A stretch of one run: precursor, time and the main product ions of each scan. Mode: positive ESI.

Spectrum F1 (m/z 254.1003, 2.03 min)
89.0591 71
95.0907 65
112.0884 100
133.0921 67
135.9673 65
139.0353 70
139.0986 65
151.0724 70
172.0963 85
177.0897 64
182.0235 62
192.9857 73
211.0583 71
217.0737 74
233.0129 73
233.0948 81
237.0851 82
239.1509 87

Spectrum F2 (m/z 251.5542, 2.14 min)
110.9757 100
139.0413 74
139.0800 44
140.0430 46
141.0943 44
151.0506 49
161.0606 43
166.0495 43
183.0283 51
209.0587 50
209.1152 44
222.1415 51
227.0248 47
228.0985 79
233.0799 74
235.1350 49
236.1312 45
240.0442 87

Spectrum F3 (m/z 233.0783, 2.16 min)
98.9781 8
111.1055 8
123.0740 8
137.0964 9
151.0700 8
153.0584 8
157.1064 8
172.0977 8
173.0947 14
178.0913 8
184.0599 9
188.0708 9
188.1199 14
192.0534 9
202.0513 13
211.0519 8
231.0869 9
233.0790 100

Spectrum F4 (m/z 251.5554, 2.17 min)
98.0585 31
101.0620 29
110.9762 30
139.0369 100
140.0382 29
174.0445 34
183.9871 26
186.0315 40
212.1401 35
216.0645 28
218.0613 30
219.0144 29
219.1086 31
233.0100 27
233.0707 27
239.0621 29
242.0796 30
249.0504 26

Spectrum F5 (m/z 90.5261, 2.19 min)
79.0219 54
81.5253 29
88.0240 100
88.5275 40
90.5240 61

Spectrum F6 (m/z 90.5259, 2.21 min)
79.0155 100
85.5182 59
86.9033 22

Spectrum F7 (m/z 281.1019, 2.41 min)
137.1010 34
163.0781 39
166.0443 35
167.0700 35
169.0465 46
185.0818 98
191.0674 41
219.0134 39
259.0635 77
260.0715 45
261.1384 36
263.0939 58
265.1039 42
265.1377 35
267.0542 42
268.0698 100
277.0668 48
281.0992 43

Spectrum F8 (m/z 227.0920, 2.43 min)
95.0488 27
99.0447 34
109.0674 26
133.1031 34
149.0602 29
155.0695 47
169.1261 23
179.0769 24
180.9281 25
181.0486 49
181.0837 22
182.0657 22
186.0286 21
188.0827 26
209.0844 42
209.1500 26
211.0958 27
227.0913 100

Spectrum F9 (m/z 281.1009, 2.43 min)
96.0917 38
115.0898 40
127.1187 42
133.0916 39
161.0658 37
169.0771 53
183.0591 49
185.0802 100
205.0504 43
223.0132 39
223.0533 67
234.0519 41
241.0166 43
245.1237 41
259.0666 79
265.1446 61
268.0681 63
281.0981 67

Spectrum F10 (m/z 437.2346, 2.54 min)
85.0268 3
139.0394 5
167.0670 4
172.0960 4
179.0721 4
189.1275 3
207.1371 3
209.0271 3
209.0768 7
251.1255 12
277.1035 3
303.0883 3
305.1017 7
306.1086 4
333.0190 3
361.1752 4
435.2129 4
437.2357 100

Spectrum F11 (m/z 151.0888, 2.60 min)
93.0314 13
93.0544 12
106.0366 10
110.0089 9
124.0952 12
126.0452 13
126.9978 11
128.0171 10
129.0223 10
129.9930 15
130.0497 15
132.0006 12
132.0601 16
133.0658 10
137.0289 15
139.0214 9
139.0518 12
151.0870 100

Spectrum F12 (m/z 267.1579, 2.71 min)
95.0851 9
99.0446 6
127.0778 6
131.0853 7
145.0659 8
157.0658 8
159.0786 10
161.0975 7
170.0720 8
171.0763 7
187.0761 10
204.0817 7
231.1256 13
231.1455 7
249.1120 100
249.1518 11
250.1168 15
267.1580 74

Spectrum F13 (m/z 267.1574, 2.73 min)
157.0658 9
157.0841 9
159.0800 21
161.0965 9
175.0780 10
187.0767 16
199.0777 11
204.0766 13
213.0418 8
231.1017 13
231.1220 9
231.1307 10
233.1499 8
234.0847 9
249.1136 96
249.1442 19
250.1161 18
267.1578 100

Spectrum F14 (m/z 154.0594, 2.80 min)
91.0667 7
91.1103 6
95.0844 15
110.0668 7
112.0822 7
119.0838 6
121.0410 7
125.1005 9
127.0351 15
128.0396 6
137.0685 7
141.0518 7
144.9747 7
148.9588 7
149.0462 7
151.0323 7
152.0614 7
154.0585 100

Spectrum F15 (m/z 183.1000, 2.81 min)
91.0553 36
93.0705 39
95.0490 53
97.9694 38
117.0380 38
123.0441 88
124.9915 36
140.0512 39
154.0636 39
155.0683 71
157.9923 36
158.0423 41
159.0637 56
159.9691 53
164.0724 100
167.1041 35
174.0918 42
183.0988 93

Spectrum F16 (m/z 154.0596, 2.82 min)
75.0237 9
87.0647 8
91.9435 7
93.0756 11
94.0410 10
95.0835 26
96.0529 7
109.1008 7
121.0405 7
124.9894 8
127.0346 35
127.0696 10
129.0427 7
139.0167 9
140.0531 8
141.0512 10
151.0384 7
154.0596 100

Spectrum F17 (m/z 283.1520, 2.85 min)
97.0199 17
115.0754 22
123.0396 16
123.0822 32
127.0769 21
149.0522 17
159.0839 24
177.0555 14
181.0521 20
201.1351 13
215.1800 14
225.1236 17
263.1387 15
265.1404 26
265.1895 13
267.1600 15
281.1328 15
283.1503 100

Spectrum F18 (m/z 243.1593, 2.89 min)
99.0433 30
109.0655 18
111.0804 15
119.0882 17
121.1008 21
125.0963 35
143.1042 24
144.1104 15
149.0982 29
176.0754 19
180.1403 17
183.1016 28
207.1046 22
207.1366 51
209.1523 50
225.1149 22
225.1527 39
243.1629 100

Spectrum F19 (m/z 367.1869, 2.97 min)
121.0380 25
136.1274 15
149.1020 14
181.0508 24
219.1027 14
251.1684 23
256.1365 17
264.1494 27
308.1025 16
331.1585 18
339.2007 14
347.2005 14
349.1768 27
351.1828 14
352.2048 16
365.1288 26
365.1911 17
367.1857 100

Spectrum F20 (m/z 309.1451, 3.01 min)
99.0802 5
120.0839 2
121.0395 3
127.0718 2
137.0755 2
139.0508 10
143.0636 2
169.0444 2
265.1578 3
273.1601 2
275.0867 2
290.0739 2
291.1351 6
291.1847 2
293.1754 2
293.2111 3
307.1155 3
309.1453 100

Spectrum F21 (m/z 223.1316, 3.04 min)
105.0317 13
123.0788 10
139.0800 9
145.1007 9
154.0785 10
159.0814 10
163.0815 12
179.0053 9
179.1783 8
180.1376 10
183.0884 8
196.2198 8
197.0813 10
201.1379 10
207.0542 8
208.0395 12
221.1116 9
223.1322 100

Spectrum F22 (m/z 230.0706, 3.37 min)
105.0334 34
106.0358 4
145.0179 4
149.0603 8
150.0643 13
151.0682 4
160.9935 6
163.0303 4
169.0839 3
173.1162 5
177.1273 3
179.0003 11
181.0365 3
195.1397 6
197.0091 12
207.0566 4
215.0219 6
230.0705 100

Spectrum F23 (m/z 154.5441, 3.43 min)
91.0560 17
95.0879 16
100.9897 25
105.0345 100
106.0367 17
109.1003 60
110.1098 20
111.0784 18
113.0590 15
119.0832 26
122.1298 18
137.1004 14
137.1315 15
142.9972 14
143.0389 15
145.0180 39
152.0405 40
152.0738 16

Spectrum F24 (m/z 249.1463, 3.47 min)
119.0361 6
119.0860 11
137.0616 8
140.0760 9
144.0475 7
170.1040 7
182.0399 6
189.0457 7
198.0623 6
205.1704 6
207.0858 6
216.0851 6
218.1123 6
219.1353 6
230.1089 6
231.1122 6
239.1011 6
249.1480 100

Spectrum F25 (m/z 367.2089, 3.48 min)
121.1036 8
149.0602 7
177.1085 6
233.1154 6
251.1243 26
267.1540 7
291.1552 9
293.1317 7
293.1587 6
331.1860 8
335.1742 7
337.1015 6
346.1015 6
347.1851 10
349.2037 21
365.1377 16
365.1897 18
367.2091 100

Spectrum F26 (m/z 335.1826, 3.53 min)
83.0530 13
131.0856 18
139.0800 13
171.1220 15
172.1208 13
219.0469 13
219.0705 14
227.1118 13
236.1069 13
241.1621 14
281.1967 13
305.1157 13
313.1010 13
317.1733 16
322.1129 14
329.8087 17
333.1980 15
335.1842 100

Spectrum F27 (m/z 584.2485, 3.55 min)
106.0284 51
107.0488 73
124.0381 81
139.0542 37
180.0788 40
181.0486 70
184.0756 63
250.0781 45
267.1310 38
268.0819 100
269.0765 46
313.0920 36
316.1531 39
349.1296 47
378.1492 35
569.3169 40
581.3630 46
582.2409 37

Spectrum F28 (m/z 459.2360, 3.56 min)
175.1085 9
227.1356 10
231.0809 8
233.0784 100
234.0820 27
234.1647 9
249.1465 17
250.1565 10
251.1193 10
265.1557 8
299.1096 8
323.8171 8
341.1752 9
353.6765 8
401.2131 11
412.1868 8
429.1347 8
457.2399 9

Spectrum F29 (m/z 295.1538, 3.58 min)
86.0640 14
95.0844 23
99.0478 14
107.0874 16
127.1128 26
147.0842 14
153.0953 16
155.1065 17
165.0893 21
197.0283 15
249.0493 14
261.1469 14
276.2021 14
277.1537 25
279.1353 27
293.1441 19
293.2145 14
295.1537 100

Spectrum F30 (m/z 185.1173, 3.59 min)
85.0287 34
85.0635 42
95.0889 85
97.0649 34
97.1026 46
99.9717 37
107.0854 36
121.1017 66
123.1160 35
133.0643 34
135.1295 38
139.1115 100
145.1041 36
163.1134 74
167.0605 35
170.0547 45
175.0717 42
182.1284 42

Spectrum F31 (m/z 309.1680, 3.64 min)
105.0337 12
123.1181 15
141.0871 18
149.0971 10
153.0930 10
156.0689 12
183.1011 12
222.0999 12
223.0995 12
225.0930 10
226.1030 11
249.1403 11
251.1251 12
275.2003 14
291.1543 11
291.1878 14
293.1694 15
309.1689 100

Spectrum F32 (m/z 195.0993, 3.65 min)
79.0544 69
109.0633 84
109.9600 82
114.0546 88
120.0751 100
120.9963 69
133.0940 94
136.1227 66
137.0894 69
150.1014 78
163.0832 82
164.0418 74
168.1004 84
170.9736 94
177.1131 93
179.0451 84
179.0903 75
180.0494 75

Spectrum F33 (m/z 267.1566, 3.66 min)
93.0755 7
95.0869 9
101.0640 12
116.0678 7
123.0408 12
149.0568 7
165.0518 9
169.0505 11
169.0993 7
203.0938 8
211.0816 8
227.1129 7
237.7961 7
244.9217 8
249.1450 13
249.1811 9
265.1525 7
267.1551 100

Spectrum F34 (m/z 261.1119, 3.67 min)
92.0274 16
99.0850 17
107.0874 15
116.0057 15
130.0565 13
150.0333 14
151.1092 15
173.1227 17
180.0815 16
183.0902 15
186.1156 19
209.0874 13
216.0967 16
228.1646 13
229.1477 15
240.0857 13
245.1956 15
261.1106 100

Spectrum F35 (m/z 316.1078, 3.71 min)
107.0498 14
137.0965 11
149.0610 100
165.0962 11
179.0425 11
189.1385 12
205.0792 19
211.0744 14
216.0587 11
220.0367 12
235.0479 12
278.1865 14
279.2019 18
281.1650 11
283.0901 11
285.1411 12
299.1841 18
316.1044 93

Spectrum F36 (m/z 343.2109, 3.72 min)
99.0805 62
105.0315 46
110.0560 39
143.1058 35
153.0966 38
155.1068 93
161.0951 42
163.0757 100
167.1427 56
177.0963 35
181.0481 39
251.2009 47
287.1758 35
289.1790 43
291.1910 50
309.2145 60
313.1427 36
327.2069 60

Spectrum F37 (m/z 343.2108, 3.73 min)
105.0337 41
109.1029 31
135.0840 23
151.0750 29
153.0887 28
163.0766 100
171.1038 27
191.1096 29
195.1074 35
209.1546 24
232.1612 24
241.0850 23
265.1828 28
279.1766 23
307.1826 32
307.2274 31
313.1063 27
325.1972 38

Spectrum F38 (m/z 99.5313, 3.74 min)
90.0092 67
97.0336 100

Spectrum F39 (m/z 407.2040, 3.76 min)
133.1010 12
139.0513 20
164.1030 12
167.0682 24
193.0909 12
233.0801 19
251.1242 33
265.1463 19
271.1049 14
276.1452 13
302.1605 12
319.1936 16
335.2068 15
345.8794 13
390.2014 13
400.7355 13
405.2172 38
407.2050 100

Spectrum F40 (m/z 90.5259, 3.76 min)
79.0174 80
88.0234 100
89.0254 76

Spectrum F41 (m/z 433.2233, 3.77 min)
89.0623 35
102.0655 58
111.0720 30
124.0809 54
133.0843 100
139.0532 36
177.1108 68
181.0500 36
199.1203 34
221.1352 53
233.0771 32
283.2340 32
293.2100 41
307.1717 72
361.1733 31
415.2684 35
431.2198 57
433.2175 71

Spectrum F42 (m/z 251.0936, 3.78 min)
86.0935 15
98.9752 25
107.0491 82
143.0826 16
147.0827 19
152.1153 16
155.0226 17
158.9955 30
170.0635 18
173.0990 21
177.0091 37
199.0567 16
199.0903 17
211.0369 19
219.0164 33
233.1527 19
235.1353 17
251.0916 100

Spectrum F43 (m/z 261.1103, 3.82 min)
95.0636 52
95.0850 84
110.1082 57
111.0427 58
149.1360 100
167.8297 57
169.0398 57
174.0656 59
189.1102 57
201.1322 62
220.0868 55
226.1091 58
228.1101 55
240.1111 64
243.1266 57
247.0921 62
250.1046 55
252.1146 53

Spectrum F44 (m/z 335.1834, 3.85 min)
105.0704 5
107.0524 8
125.0960 7
176.0779 5
179.0295 5
179.1063 5
184.1300 5
210.1236 5
228.2035 5
251.1028 5
255.1732 5
259.0945 5
260.0974 5
284.1714 6
313.1588 5
318.1676 5
325.1851 5
335.1841 100

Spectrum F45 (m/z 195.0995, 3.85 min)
89.0572 14
111.0761 16
119.0273 18
123.0895 15
133.0880 24
134.0753 22
135.1201 14
137.0627 14
155.0497 17
158.0598 16
159.1138 14
172.0307 15
175.0742 14
176.1069 19
184.0776 19
185.0808 18
193.0852 21
195.0970 100

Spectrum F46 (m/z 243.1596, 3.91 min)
85.0635 47
86.0990 48
99.0454 45
133.0999 55
135.1156 48
139.1145 48
142.0926 49
165.1361 80
201.0846 57
203.1023 48
207.1399 100
209.1552 73
212.1053 51
213.0547 61
213.1171 49
215.0574 51
222.0851 49
223.0796 46

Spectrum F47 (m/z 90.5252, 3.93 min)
79.0155 100
86.9441 10
88.0218 67

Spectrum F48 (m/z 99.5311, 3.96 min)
98.9821 100
99.0451 95
99.0612 66

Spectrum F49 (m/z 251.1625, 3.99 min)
95.0657 8
109.1009 8
111.0826 8
121.0650 10
134.1054 8
139.1106 13
147.1181 9
153.0807 8
167.7964 9
170.0652 8
179.0108 8
211.1252 9
222.0926 9
222.1151 9
229.0923 16
235.1653 9
240.1322 12
251.1628 100

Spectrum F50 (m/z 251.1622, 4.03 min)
105.0330 16
121.0970 15
123.0799 15
151.0921 16
153.0906 15
157.1034 15
163.0656 16
175.1165 15
179.0852 20
181.0568 15
198.0175 22
213.0766 17
222.0764 18
231.1068 19
234.1466 16
236.2780 18
241.1405 22
251.1630 100

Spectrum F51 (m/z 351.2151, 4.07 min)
105.0722 9
114.0904 11
135.0834 10
179.1396 9
183.1110 11
191.1070 10
191.1400 15
197.1344 9
209.1120 11
221.1501 11
293.1480 12
303.0945 11
305.1054 11
308.1691 10
333.2044 10
335.1899 10
349.2003 21
351.2141 100

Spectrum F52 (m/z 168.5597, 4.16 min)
93.0718 8
99.0455 10
105.0331 100
106.0415 13
107.0875 7
112.9923 23
113.9931 9
115.0071 17
122.0989 9
131.0060 13
133.0203 8
133.1011 8
143.9974 8
155.0474 12
157.0510 52
158.8307 10
163.0757 8
166.0562 69

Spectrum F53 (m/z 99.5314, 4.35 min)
99.0474 100
99.0831 49

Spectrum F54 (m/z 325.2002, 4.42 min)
112.0865 37
123.0821 45
153.0924 72
161.0989 49
169.0839 36
185.1352 36
246.9204 41
249.1906 57
263.1622 42
265.1527 41
289.1797 45
296.1053 38
296.1656 35
305.1457 41
305.1744 100
309.2076 63
323.1828 57
325.2000 36

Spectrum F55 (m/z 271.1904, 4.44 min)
83.0602 71
91.0553 63
95.0850 62
97.0316 57
101.0595 94
105.0724 100
108.0938 58
112.0864 62
113.0483 61
131.0401 62
149.0596 82
163.1722 56
169.0864 62
175.1032 94
200.2366 57
203.0797 55
226.2223 61
259.8858 55

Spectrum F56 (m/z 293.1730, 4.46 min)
95.0830 54
107.0862 51
123.0414 59
131.0833 61
136.1204 38
143.1135 38
152.1251 41
153.1297 42
159.0712 39
211.1017 43
229.0783 40
233.1192 61
275.2043 61
277.2177 57
277.2894 39
280.1039 38
291.1617 53
293.1752 100

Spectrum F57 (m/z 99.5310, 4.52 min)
82.9986 100
87.0017 14
88.0203 69
97.0258 67

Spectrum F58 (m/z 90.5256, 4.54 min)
77.9974 41
79.0178 36
87.0054 38
88.0234 100

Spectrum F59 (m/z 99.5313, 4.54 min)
87.0036 41
88.0226 100
96.0062 50

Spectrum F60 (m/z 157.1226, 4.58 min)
84.0908 26
95.0870 36
97.0669 43
97.1002 34
99.0831 50
111.1203 38
112.9892 37
116.0808 53
119.1511 41
121.0992 49
139.0730 28
139.1080 43
141.0896 43
146.0637 54
157.1207 100

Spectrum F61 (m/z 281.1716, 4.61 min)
107.0524 29
107.0924 28
109.1028 29
129.0946 27
137.0894 25
165.1310 24
193.1212 25
205.1532 27
206.1537 39
211.0806 52
223.0996 25
238.1120 24
256.1493 25
259.1555 24
263.2265 27
265.1752 35
271.1396 25
281.1726 100

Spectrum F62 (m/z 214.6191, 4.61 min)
93.0717 43
95.0501 41
97.0668 37
121.1000 49
135.0463 37
147.0818 39
151.0676 36
154.1352 39
169.0864 35
176.0965 36
181.1048 36
184.0923 94
185.0999 36
193.0991 40
196.1400 38
202.0969 76
203.1115 100
212.1025 36

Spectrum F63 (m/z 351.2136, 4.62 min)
85.0338 13
105.0333 14
114.0882 19
115.0953 13
121.0707 14
131.0901 15
159.1139 17
196.1306 13
207.0684 13
209.1737 13
248.1683 15
282.1442 13
293.1649 16
333.1387 14
333.2041 26
349.1994 14
349.2507 18
351.2140 100

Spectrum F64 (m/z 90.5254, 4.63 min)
79.0190 59
81.5235 67
88.0210 100

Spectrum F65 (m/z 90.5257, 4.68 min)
79.0191 100
87.0054 38
88.0244 43

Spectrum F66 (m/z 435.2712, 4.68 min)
81.0325 12
152.0591 11
159.0814 11
173.0965 12
183.1065 10
205.0395 11
205.0822 11
213.1695 13
245.1425 12
249.1414 12
306.0890 14
320.1393 11
369.1614 11
381.1163 12
399.2360 14
400.2463 13
433.2554 18
435.2713 100

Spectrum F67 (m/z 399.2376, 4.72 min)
97.1089 16
99.0430 27
107.0834 32
125.0606 17
143.1114 16
171.0994 24
209.1153 29
211.1322 19
227.1259 28
235.1311 17
259.0276 14
319.1901 14
338.1253 15
379.2461 27
380.2487 24
397.1696 15
397.2141 24
399.2376 100

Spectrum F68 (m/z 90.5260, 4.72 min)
79.0199 100
88.0247 48
90.5249 52

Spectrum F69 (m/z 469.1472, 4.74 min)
99.0421 9
109.1060 10
161.1306 8
165.0939 9
209.0561 9
233.0789 10
261.1092 30
277.0780 8
293.2284 8
309.2277 9
311.1873 12
313.2086 11
347.1158 8
364.7019 9
449.2531 11
467.2749 10
467.2991 11
469.1469 100

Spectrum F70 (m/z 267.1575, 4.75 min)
83.0530 18
95.0851 13
99.0812 14
119.0536 15
121.0993 14
187.1561 14
207.1402 16
209.1308 22
221.1502 14
224.1655 15
233.1196 14
233.1834 16
247.1299 19
248.1208 17
248.1686 15
251.1988 26
258.1837 17
267.1567 100

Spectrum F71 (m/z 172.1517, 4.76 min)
81.0164 6
100.0745 7
105.0318 5
111.0763 5
114.0926 8
116.1001 5
122.0902 5
128.1080 38
129.0977 5
139.8972 6
140.0290 5
142.1210 21
154.1228 6
155.1069 6
156.1390 11
168.1370 7
170.1548 5
172.1511 100

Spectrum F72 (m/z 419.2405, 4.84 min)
165.1567 14
226.2134 15
227.1268 38
228.0716 13
240.2328 20
301.1282 16
321.2430 16
327.0309 13
343.2982 15
347.8680 13
361.2208 13
399.0896 16
400.2423 16
401.2158 16
412.0943 13
416.3633 15
417.2260 14
419.2422 100

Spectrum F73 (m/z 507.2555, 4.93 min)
127.1144 6
149.1312 5
181.0540 4
219.0822 4
219.1351 6
259.0966 7
261.1100 100
262.1114 27
265.1443 5
267.1556 4
269.1383 15
276.1782 4
281.2128 4
295.1753 4
361.6968 4
367.2574 4
454.3275 4
505.3150 21

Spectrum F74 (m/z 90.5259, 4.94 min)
79.0207 52
79.5200 58
80.3502 37
88.0229 100
88.5257 55
88.7442 8
90.5268 41

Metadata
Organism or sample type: Homo sapiens
Mass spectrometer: maXis (Bruker Daltonics maXis series)
Study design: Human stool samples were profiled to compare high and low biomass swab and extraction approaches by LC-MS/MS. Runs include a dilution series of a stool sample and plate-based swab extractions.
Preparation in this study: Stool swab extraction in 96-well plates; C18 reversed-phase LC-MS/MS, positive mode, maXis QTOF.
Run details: material: human stool
Title: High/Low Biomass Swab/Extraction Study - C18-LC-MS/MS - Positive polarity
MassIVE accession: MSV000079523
